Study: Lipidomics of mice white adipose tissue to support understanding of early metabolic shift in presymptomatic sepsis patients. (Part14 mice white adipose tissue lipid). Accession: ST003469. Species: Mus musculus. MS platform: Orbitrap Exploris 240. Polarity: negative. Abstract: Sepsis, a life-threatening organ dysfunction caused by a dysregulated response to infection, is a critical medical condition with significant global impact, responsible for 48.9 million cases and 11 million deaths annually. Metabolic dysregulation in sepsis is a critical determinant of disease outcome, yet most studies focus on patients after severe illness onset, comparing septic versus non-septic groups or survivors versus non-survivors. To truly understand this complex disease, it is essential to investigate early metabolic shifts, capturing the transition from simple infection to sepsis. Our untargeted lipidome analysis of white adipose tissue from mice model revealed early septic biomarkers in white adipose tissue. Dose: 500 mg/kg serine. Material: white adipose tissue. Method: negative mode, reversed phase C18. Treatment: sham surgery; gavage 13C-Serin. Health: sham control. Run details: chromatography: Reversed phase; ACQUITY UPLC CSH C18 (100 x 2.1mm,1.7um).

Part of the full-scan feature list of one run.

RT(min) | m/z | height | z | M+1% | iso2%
14.21 | 1389.314 | 2.5e6 | 1 | 129 | -
14.36 | 692.620 | 1.0e7 | 1 | 47 | 13
14.36 | 682.591 | 3.1e6 | 1 | 59 | 39
14.36 | 709.610 | 2.1e6 | 1 | 50 | 14
14.38 | 666.604 | 3.0e6 | 1 | 46 | 12
14.42 | 1189.247 | 1.8e6 | 1 | 76 | 56
14.42 | 1307.185 | 1.6e6 | 1 | 124 | -
14.44 | 1217.134 | 2.6e6 | 1 | 107 | -
14.45 | 1395.348 | 5.5e7 | 1 | 131 | -
14.45 | 223.028 | 2.6e7 | - | - | -
14.45 | 239.060 | 1.2e7 | - | - | -
14.45 | 313.078 | 6.3e6 | 1 | 23 | 14
14.45 | 224.027 | 3.5e6 | 1 | 10 | 5
14.45 | 1385.320 | 3.3e6 | 1 | 132 | -
14.45 | 225.025 | 2.7e6 | - | - | -
14.45 | 1412.335 | 2.5e6 | 1 | 118 | -
14.45 | 297.047 | 2.2e6 | - | - | -
14.45 | 202.079 | 2.1e6 | 1 | 10 | -
14.47 | 1476.207 | 1.7e6 | 1 | 91 | 85
14.59 | 1342.196 | 1.7e6 | 1 | 83 | 75
14.64 | 680.620 | 1.6e6 | 1 | 53 | 15
14.66 | 1469.367 | 3.4e7 | 1 | 137 | -
14.66 | 223.028 | 1.8e7 | - | - | -
14.66 | 239.060 | 7.7e6 | - | - | -
14.66 | 313.078 | 4.3e6 | 1 | 25 | 12
14.66 | 224.027 | 2.5e6 | 1 | 6 | -
14.66 | 1459.337 | 2.5e6 | 1 | 126 | -
14.66 | 1487.360 | 2.0e6 | 1 | 105 | 85
14.66 | 297.047 | 1.8e6 | - | - | -
14.66 | 225.025 | 1.7e6 | - | - | -
14.66 | 1294.225 | 1.7e6 | 1 | 101 | 80
14.68 | 1219.134 | 2.2e6 | 1 | 64 | 47
14.68 | 1217.134 | 1.7e6 | - | - | -
14.68 | 202.079 | 1.7e6 | - | - | -
14.68 | 1397.237 | 1.6e6 | 1 | 137 | -
14.82 | 1187.251 | 2.4e6 | 1 | 113 | -
14.86 | 1158.168 | 4.0e6 | 1 | 107 | 70
14.86 | 1157.167 | 3.4e6 | - | - | -
14.86 | 1247.218 | 3.1e6 | 1 | 121 | -
14.87 | 223.028 | 9.9e6 | - | - | -
14.87 | 239.060 | 2.3e6 | - | - | -
14.87 | 313.078 | 1.8e6 | 1 | 23 | 16
14.88 | 694.635 | 1.9e6 | 1 | 46 | 15
14.88 | 1338.269 | 1.6e6 | 1 | 105 | 81
15.06 | 223.028 | 6.4e6 | - | - | -
15.06 | 239.060 | 1.6e6 | - | - | -
15.21 | 1447.965 | 3.4e6 | 1 | 87 | 44
15.24 | 223.028 | 4.7e6 | - | - | -
15.40 | 223.028 | 2.7e6 | - | - | -
15.56 | 223.028 | 1.6e6 | - | - | -
21.02 | 248.960 | 1.9e6 | 1 | 5 | -
21.02 | 316.948 | 1.7e6 | 1 | 8 | 2
